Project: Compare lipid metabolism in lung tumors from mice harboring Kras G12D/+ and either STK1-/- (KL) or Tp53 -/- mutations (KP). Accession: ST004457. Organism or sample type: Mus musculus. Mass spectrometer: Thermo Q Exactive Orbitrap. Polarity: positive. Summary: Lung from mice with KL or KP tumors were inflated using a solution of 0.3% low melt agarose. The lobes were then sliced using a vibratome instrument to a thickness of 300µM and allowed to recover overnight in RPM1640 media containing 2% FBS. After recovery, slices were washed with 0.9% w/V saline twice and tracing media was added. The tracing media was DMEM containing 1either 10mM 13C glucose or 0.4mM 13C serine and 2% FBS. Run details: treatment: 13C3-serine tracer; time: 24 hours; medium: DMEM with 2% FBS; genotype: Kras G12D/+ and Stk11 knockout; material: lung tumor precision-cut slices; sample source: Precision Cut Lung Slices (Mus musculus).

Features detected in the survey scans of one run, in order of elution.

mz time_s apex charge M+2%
696.494 723 4.7e5 - -
1574.151 724 4.5e6 1 60
773.587 724 4.5e6 1 -
1508.142 724 2.4e6 1 -
1570.167 724 2.2e6 - -
812.558 724 2.1e6 - -
1548.140 724 2.0e6 1 71
1580.146 724 1.6e6 1 -
1434.125 724 1.4e6 1 103
1335.850 724 1.3e6 1 -
1572.136 724 1.2e6 1 -
745.547 724 1.1e6 - -
1480.129 724 3.3e6 1 47
1501.097 724 2.8e6 1 -
1408.073 724 1.9e6 1 76
807.635 724 1.8e6 - -
1441.103 724 1.6e6 - -
1428.127 724 9.2e5 - -
1465.169 725 3.7e6 1 47
1475.087 725 2.1e6 1 -
676.527 725 1.6e6 1 -
1426.118 725 1.3e6 - -
1440.099 726 2.0e6 - -
1532.148 727 1.4e6 - -
1112.340 728 1.5e6 - -
1514.095 728 1.9e6 1 -
1427.086 729 2.8e6 1 -
739.580 729 1.4e6 - -
1496.047 729 2.3e6 1 -
1438.122 729 2.0e6 - -
770.510 729 1.3e6 - -
730.538 729 1.2e6 - -
704.558 730 4.6e6 1 -
794.625 730 3.7e6 - -
1507.150 730 2.3e6 1 -
530.478 730 8.1e5 - -
1426.083 731 2.3e6 - -
1558.158 731 1.3e6 - -
607.508 731 1.2e6 - -
816.589 731 5.3e6 1 -
